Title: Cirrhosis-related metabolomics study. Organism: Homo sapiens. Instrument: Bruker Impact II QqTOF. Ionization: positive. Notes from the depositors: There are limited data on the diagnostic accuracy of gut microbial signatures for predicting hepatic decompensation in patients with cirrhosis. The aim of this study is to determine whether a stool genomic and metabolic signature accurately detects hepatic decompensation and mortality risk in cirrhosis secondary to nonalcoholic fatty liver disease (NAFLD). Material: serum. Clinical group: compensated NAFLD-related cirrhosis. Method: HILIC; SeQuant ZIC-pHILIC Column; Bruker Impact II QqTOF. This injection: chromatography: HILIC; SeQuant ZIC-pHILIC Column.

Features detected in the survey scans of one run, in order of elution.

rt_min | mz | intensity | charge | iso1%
5.36 | 973.691 | 1.5e3 | - | -
5.36 | 757.535 | 1.4e3 | 2 | 102
5.36 | 821.386 | 1.3e3 | - | -
5.36 | 711.504 | 1.3e3 | - | -
5.36 | 467.356 | 1.3e3 | - | -
5.36 | 853.798 | 1.2e3 | - | -
5.36 | 798.755 | 1.2e3 | - | -
5.36 | 772.880 | 1.2e3 | - | -
5.36 | 726.849 | 1.2e3 | - | -
5.36 | 122.101 | 1.2e3 | - | -
5.36 | 845.388 | 1.2e3 | - | -
5.36 | 880.020 | 1.1e3 | - | -
5.36 | 845.197 | 1.1e3 | - | -
5.36 | 794.396 | 1.1e3 | 3 | 115
5.36 | 789.368 | 1.1e3 | - | -
5.36 | 841.795 | 1.1e3 | - | -
5.36 | 704.671 | 1.0e3 | 3 | 108
5.36 | 706.834 | 1.0e3 | 3 | 108
5.36 | 766.142 | 1.0e3 | - | -
5.36 | 765.209 | 1.0e3 | - | -
5.36 | 842.392 | 9.6e2 | - | -
5.36 | 762.705 | 9.4e2 | 3 | 139
5.36 | 719.011 | 9.4e2 | - | -
5.41 | 786.606 | 2.5e3 | 1 | 74
5.41 | 319.136 | 2.2e3 | - | -
5.41 | 821.580 | 2.1e3 | 1 | 78
5.41 | 132.107 | 1.9e3 | - | -
5.41 | 741.523 | 1.8e3 | 1 | 54
5.41 | 833.586 | 1.7e3 | - | -
5.41 | 763.207 | 1.7e3 | - | -
5.41 | 885.626 | 1.7e3 | - | -
5.41 | 839.195 | 1.7e3 | - | -
5.41 | 838.989 | 1.6e3 | - | -
5.41 | 795.561 | 1.6e3 | - | -
5.41 | 750.695 | 1.6e3 | 2 | 79
5.41 | 709.505 | 1.5e3 | - | -
5.41 | 719.177 | 1.5e3 | - | -
5.41 | 835.594 | 1.5e3 | - | -
5.41 | 868.614 | 1.4e3 | - | -
5.41 | 804.167 | 1.4e3 | - | -
5.41 | 804.401 | 1.4e3 | - | -
5.41 | 785.054 | 1.4e3 | 2 | 73
5.41 | 877.219 | 1.4e3 | - | -
5.41 | 826.591 | 1.3e3 | - | -
5.41 | 738.692 | 1.3e3 | - | -
5.41 | 714.504 | 1.3e3 | - | -
5.41 | 845.588 | 1.3e3 | - | -
5.41 | 912.636 | 1.3e3 | - | -
5.41 | 702.498 | 1.3e3 | - | -
5.41 | 792.157 | 1.2e3 | - | -
5.41 | 797.064 | 1.2e3 | - | -
5.41 | 885.825 | 1.2e3 | - | -
5.41 | 876.615 | 1.2e3 | - | -
5.41 | 768.374 | 1.2e3 | - | -
5.41 | 782.387 | 1.2e3 | 3 | 113
5.41 | 779.885 | 1.2e3 | 3 | 130
5.41 | 723.848 | 1.2e3 | 2 | 101
5.41 | 736.025 | 1.1e3 | 3 | 115
5.41 | 900.230 | 1.1e3 | - | -
5.41 | 709.671 | 1.1e3 | - | -
5.41 | 920.843 | 1.1e3 | - | -
5.41 | 795.368 | 1.1e3 | - | -
5.41 | 752.870 | 1.1e3 | 3 | 150
5.41 | 724.514 | 1.1e3 | - | -
5.41 | 873.819 | 9.9e2 | - | -
5.41 | 767.711 | 9.9e2 | 2 | 131
5.41 | 856.405 | 9.8e2 | - | -
5.41 | 814.407 | 9.3e2 | - | -
5.41 | 816.742 | 9.2e2 | - | -
5.46 | 777.548 | 2.5e3 | 2 | 49
5.46 | 765.541 | 2.3e3 | 1 | 47
5.46 | 853.601 | 2.0e3 | - | -
5.46 | 850.599 | 2.0e3 | - | -
5.46 | 796.459 | 2.0e3 | - | -
5.46 | 844.597 | 1.9e3 | - | -
5.46 | 836.586 | 1.9e3 | - | -
5.46 | 799.563 | 1.9e3 | - | -
5.46 | 838.592 | 1.8e3 | 1 | 85
5.46 | 894.629 | 1.8e3 | - | -
5.46 | 774.560 | 1.8e3 | - | -
5.46 | 794.561 | 1.7e3 | 2 | 66
5.46 | 772.717 | 1.6e3 | - | -
5.46 | 736.189 | 1.6e3 | - | -
5.46 | 806.966 | 1.6e3 | - | -
5.46 | 856.799 | 1.6e3 | - | -
5.46 | 787.392 | 1.5e3 | 3 | 75
5.46 | 917.644 | 1.5e3 | - | -
5.46 | 900.434 | 1.5e3 | - | -
5.46 | 755.536 | 1.5e3 | 3 | 101
5.46 | 770.213 | 1.5e3 | 3 | 100
5.46 | 760.876 | 1.4e3 | - | -
5.46 | 868.413 | 1.4e3 | - | -
5.46 | 865.412 | 1.4e3 | - | -
5.46 | 830.583 | 1.4e3 | - | -
5.46 | 830.381 | 1.4e3 | - | -
5.46 | 801.734 | 1.4e3 | 3 | 105
5.46 | 758.368 | 1.4e3 | 3 | 69
5.46 | 862.409 | 1.4e3 | - | -
5.46 | 792.369 | 1.4e3 | - | -
5.46 | 900.633 | 1.4e3 | - | -
5.46 | 741.358 | 1.4e3 | - | -
5.46 | 748.862 | 1.4e3 | - | -
5.46 | 734.020 | 1.4e3 | - | -
5.46 | 879.617 | 1.4e3 | - | -
5.46 | 810.173 | 1.4e3 | - | -
5.46 | 755.702 | 1.3e3 | 2 | 75
5.46 | 731.189 | 1.3e3 | 2 | 81
5.46 | 801.564 | 1.3e3 | 3 | 85
5.46 | 859.803 | 1.3e3 | - | -
5.46 | 847.598 | 1.3e3 | - | -
5.46 | 729.183 | 1.3e3 | 3 | 73
5.46 | 806.739 | 1.2e3 | 3 | 127
5.46 | 914.643 | 1.2e3 | - | -
5.46 | 716.680 | 1.2e3 | - | -
5.46 | 799.399 | 1.2e3 | - | -
5.46 | 885.615 | 1.2e3 | - | -
5.46 | 775.381 | 1.2e3 | - | -
5.46 | 865.210 | 1.2e3 | - | -
5.46 | 891.826 | 1.2e3 | - | -
5.46 | 790.559 | 1.2e3 | - | -
5.46 | 707.501 | 1.2e3 | - | -
5.46 | 826.982 | 1.2e3 | - | -
5.46 | 740.524 | 1.1e3 | 3 | 117
5.46 | 862.207 | 1.1e3 | - | -
5.46 | 807.169 | 1.1e3 | - | -
5.46 | 873.616 | 1.1e3 | - | -
5.46 | 914.842 | 1.1e3 | - | -
5.46 | 721.847 | 1.0e3 | - | -
5.46 | 819.576 | 1.0e3 | - | -
5.46 | 899.631 | 1.0e3 | - | -
5.46 | 870.617 | 9.5e2 | - | -
5.46 | 689.991 | 9.5e2 | - | -
5.46 | 725.513 | 9.3e2 | - | -
5.46 | 806.906 | 9.0e2 | 3 | 112
5.46 | 766.042 | 8.7e2 | 2 | 124
5.50 | 789.558 | 2.4e3 | 2 | 66
5.50 | 809.574 | 2.4e3 | - | -
5.50 | 865.607 | 2.3e3 | - | -
5.50 | 824.582 | 2.3e3 | - | -
5.50 | 775.547 | 2.2e3 | - | -
5.50 | 760.707 | 2.0e3 | 3 | 70
5.50 | 897.631 | 2.0e3 | - | -
5.50 | 798.565 | 1.9e3 | - | -
5.50 | 151.103 | 1.9e3 | - | -
5.50 | 830.188 | 1.8e3 | - | -
5.50 | 826.580 | 1.8e3 | - | -
5.50 | 765.378 | 1.7e3 | - | -
5.50 | 780.050 | 1.7e3 | 3 | 78
5.50 | 816.576 | 1.7e3 | - | -
5.50 | 847.998 | 1.7e3 | - | -
5.50 | 789.726 | 1.6e3 | 3 | 98
5.50 | 815.575 | 1.6e3 | - | -
5.50 | 786.555 | 1.6e3 | - | -
5.50 | 743.691 | 1.6e3 | 3 | 74
5.50 | 733.521 | 1.5e3 | 3 | 74
5.50 | 753.035 | 1.5e3 | 3 | 105
5.50 | 784.886 | 1.5e3 | 3 | 76
5.50 | 888.623 | 1.5e3 | - | -
5.50 | 871.410 | 1.5e3 | - | -
5.50 | 882.621 | 1.5e3 | 1 | 73
5.50 | 802.567 | 1.5e3 | - | -
5.50 | 856.601 | 1.5e3 | - | -
5.50 | 859.608 | 1.4e3 | 1 | 70
5.50 | 726.348 | 1.4e3 | 3 | 77
5.50 | 792.222 | 1.4e3 | 3 | 188
5.50 | 879.812 | 1.3e3 | - | -
5.50 | 810.610 | 1.3e3 | - | -
5.50 | 748.193 | 1.3e3 | 2 | 117
5.50 | 891.628 | 1.3e3 | - | -
5.50 | 850.998 | 1.3e3 | - | -
5.50 | 738.857 | 1.3e3 | - | -
5.50 | 874.613 | 1.3e3 | - | -
5.50 | 770.046 | 1.2e3 | 3 | 127
5.50 | 821.754 | 1.2e3 | - | -
5.50 | 903.635 | 1.2e3 | - | -
5.50 | 777.380 | 1.2e3 | 2 | 113
5.50 | 923.649 | 1.2e3 | - | -
5.50 | 842.194 | 1.2e3 | - | -
5.50 | 787.220 | 1.2e3 | 3 | 139
5.50 | 813.564 | 1.2e3 | - | -
5.50 | 748.031 | 1.2e3 | - | -
5.50 | 877.018 | 1.1e3 | - | -
5.50 | 797.230 | 1.1e3 | - | -
5.50 | 868.211 | 1.1e3 | - | -
5.50 | 717.504 | 1.1e3 | - | -
5.50 | 874.215 | 1.1e3 | - | -
5.50 | 874.015 | 1.1e3 | - | -
5.50 | 909.634 | 1.1e3 | - | -
5.50 | 794.896 | 1.1e3 | - | -
5.50 | 888.427 | 1.1e3 | - | -
5.50 | 814.242 | 1.1e3 | 3 | 121
5.50 | 811.738 | 1.1e3 | - | -
5.50 | 883.218 | 1.1e3 | - | -
5.50 | 839.386 | 1.0e3 | - | -
5.50 | 743.196 | 1.0e3 | 3 | 163
5.50 | 911.842 | 1.0e3 | - | -
5.50 | 807.384 | 9.8e2 | - | -
5.50 | 856.203 | 9.7e2 | - | -
5.50 | 894.233 | 9.4e2 | - | -
5.55 | 768.042 | 1.9e3 | - | -
